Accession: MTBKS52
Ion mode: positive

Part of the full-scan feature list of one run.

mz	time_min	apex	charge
185.959	0.70	2.3e1	-
127.025	0.70	1.4e1	-
215.916	0.71	6.2e1	-
117.947	0.71	5.8e1	-
256.943	0.71	5.1e1	-
702.788	0.71	3.6e1	-
481.852	0.71	3.0e1	-
153.033	0.71	2.9e1	-
110.265	0.71	2.7e1	-
113.970	0.71	2.4e1	-
152.036	0.71	2.2e1	-
733.743	0.71	1.4e1	-
681.830	0.71	1.2e1	-
285.899	0.72	4.1e1	-
265.935	0.72	3.0e1	-
245.872	0.72	2.5e1	-
1182.448	0.76	3.0e1	-
276.873	0.77	5.4e1	-
1366.360	0.77	4.5e1	-
1158.453	0.77	4.0e1	-
1081.487	0.78	7.0e1	-
1198.461	0.78	5.7e1	-
1005.515	0.78	5.0e1	-
1207.427	0.78	4.6e1	-
1204.421	0.79	6.8e1	-
798.619	0.79	6.6e1	-
1208.429	0.79	6.4e1	-
1211.409	0.79	4.1e1	-
1336.380	0.79	3.7e1	-
1330.353	0.79	3.1e1	-
1332.382	0.79	2.4e1	-
298.993	0.84	6.6e1	-
131.054	0.84	5.8e1	-
120.065	0.85	6.8e1	-
176.103	0.85	4.8e1	-
385.981	0.85	1.9e1	-
214.060	0.86	2.7e1	-
118.086	0.87	6.5e1	-
215.019	0.87	6.3e1	-
203.057	0.88	1.8e1	-
457.114	0.90	6.6e1	-
161.094	0.91	6.9e1	-
883.261	0.94	6.3e1	-
432.170	0.94	6.1e1	-
279.048	0.94	5.1e1	-
101.021	0.94	2.5e1	-
106.053	0.94	2.0e1	-
885.248	0.95	6.9e1	-
652.234	0.95	5.8e1	-
115.040	0.95	4.6e1	-
112.052	0.95	2.9e1	-
143.033	0.95	1.5e1	-
136.065	0.96	7.1e1	-
783.215	0.96	6.9e1	-
514.124	0.96	6.1e1	-
696.220	0.96	5.0e1	2
1032.298	0.96	4.9e1	-
1054.811	0.96	3.5e1	2
133.059	0.96	2.6e1	-
697.217	0.96	2.3e1	-
1579.492	0.96	2.2e1	-
1125.812	0.96	1.4e1	-
1407.422	0.96	7.0e1	-
1080.253	0.96	3.7e1	-
525.665	0.96	3.2e1	-
293.072	0.96	2.8e1	-
448.169	0.97	5.5e1	-
491.178	0.97	4.4e1	-
294.001	0.97	1.9e1	-
275.992	0.98	7.1e1	-
837.130	0.98	5.8e1	-
776.116	0.98	5.6e1	1
149.058	0.98	1.8e1	-
1139.247	0.99	2.7e1	-
859.128	1.00	6.2e1	-
219.099	1.00	3.9e1	-
797.130	1.00	3.7e1	-
577.106	1.00	2.5e1	-
553.070	1.00	2.0e1	-
774.121	1.00	1.7e1	-
531.054	1.01	3.7e1	-
775.125	1.01	3.0e1	-
839.123	1.01	2.6e1	-
463.060	1.01	2.3e1	-
477.165	1.01	2.2e1	-
860.114	1.01	1.6e1	-
489.197	1.01	4.7e1	-
461.207	1.02	3.5e1	-
495.010	1.03	4.1e1	-
141.959	1.06	2.3e1	-
558.076	1.06	1.9e1	-
497.002	1.06	1.4e1	-
128.951	1.07	1.2e1	-
396.037	1.09	6.2e1	-
143.031	1.10	1.8e1	-
205.952	1.11	3.6e1	-
141.963	1.11	2.0e1	-
451.051	1.11	1.7e1	-
285.919	1.11	1.5e1	-
531.053	1.12	3.5e1	-
139.039	1.12	2.3e1	-
361.994	1.12	2.5e1	-
324.001	1.13	2.4e1	-
397.027	1.13	1.7e1	-
363.004	1.14	4.2e1	-
185.009	1.14	2.3e1	-
189.041	1.14	2.1e1	-
264.020	1.14	1.7e1	-
143.956	1.16	1.2e1	-
129.023	1.17	1.4e1	-
130.963	1.18	1.8e1	-
157.008	1.20	1.9e1	-
277.007	1.22	2.3e1	-
306.002	1.22	1.7e1	-
138.049	1.22	1.4e1	-
102.052	1.22	1.2e1	-
495.016	1.23	2.3e1	-
152.057	1.25	5.2e1	-
127.039	1.25	3.3e1	-
141.960	1.26	5.3e1	-
460.215	1.28	5.7e1	-
382.087	1.28	4.3e1	-
130.969	1.28	2.1e1	-
139.040	1.28	1.2e1	-
158.960	1.29	3.3e1	-
543.056	1.29	2.2e1	-
136.061	1.30	6.2e1	-
157.012	1.30	2.5e1	-
189.038	1.30	2.3e1	-
101.026	1.30	1.4e1	-
308.087	1.31	3.3e1	-
503.208	1.31	3.0e1	-
364.065	1.32	6.5e1	-
158.965	1.33	4.6e1	-
185.009	1.34	7.2e1	-
118.082	1.34	1.2e1	-
128.955	1.36	2.9e1	-
125.023	1.36	1.9e1	-
115.040	1.37	1.6e1	-
175.026	1.38	1.6e1	-
259.963	1.38	1.4e1	-
303.966	1.38	1.2e1	-
229.155	1.39	1.3e1	-
433.977	1.40	2.1e1	-
283.949	1.40	2.0e1	-
401.950	1.40	1.7e1	-
212.969	1.40	1.2e1	-
145.013	1.41	1.7e1	-
104.054	1.42	4.9e1	-
134.045	1.42	1.8e1	-
269.965	1.43	2.2e1	-
308.099	1.45	2.2e1	-
320.143	1.45	1.4e1	-
158.961	1.45	3.8e1	-
465.973	1.45	3.1e1	-
308.087	1.45	2.1e1	-
227.014	1.47	4.1e1	-
123.009	1.47	2.0e1	-
125.023	1.48	7.0e1	-
673.177	1.48	4.7e1	-
247.129	1.48	3.5e1	-
454.979	1.48	1.8e1	-
589.068	1.48	1.4e1	-
147.028	1.50	5.0e1	-
230.990	1.50	4.4e1	-
187.108	1.50	3.7e1	-
391.975	1.50	3.6e1	-
189.038	1.50	1.5e1	-
643.164	1.51	2.5e1	-
451.979	1.51	2.2e1	-
104.105	1.51	1.8e1	-
485.031	1.51	1.7e1	-
215.015	1.51	2.5e1	-
335.942	1.52	4.0e1	-
263.956	1.52	3.1e1	-
130.969	1.54	3.5e1	-
113.965	1.54	3.4e1	-
148.059	1.54	2.4e1	-
256.130	1.55	2.9e1	-
127.033	1.56	1.2e1	-
170.080	1.57	2.4e1	-
104.109	1.57	2.0e1	-
332.132	1.57	1.6e1	-
186.961	1.58	1.7e1	-
153.041	1.58	1.2e1	-
143.959	1.60	2.4e1	-
148.063	1.60	1.7e1	-
275.992	1.62	2.1e1	-
323.090	1.62	1.7e1	-
228.969	1.63	4.6e1	-
211.965	1.64	1.6e1	-
121.067	1.64	1.4e1	-
166.061	1.66	2.9e1	-
186.957	1.67	1.6e1	-
182.083	1.67	1.9e1	-
278.566	1.68	1.5e1	-
127.039	1.72	2.2e1	-
385.086	1.72	1.8e1	-
141.957	1.73	6.0e1	-
141.961	1.74	6.8e1	-
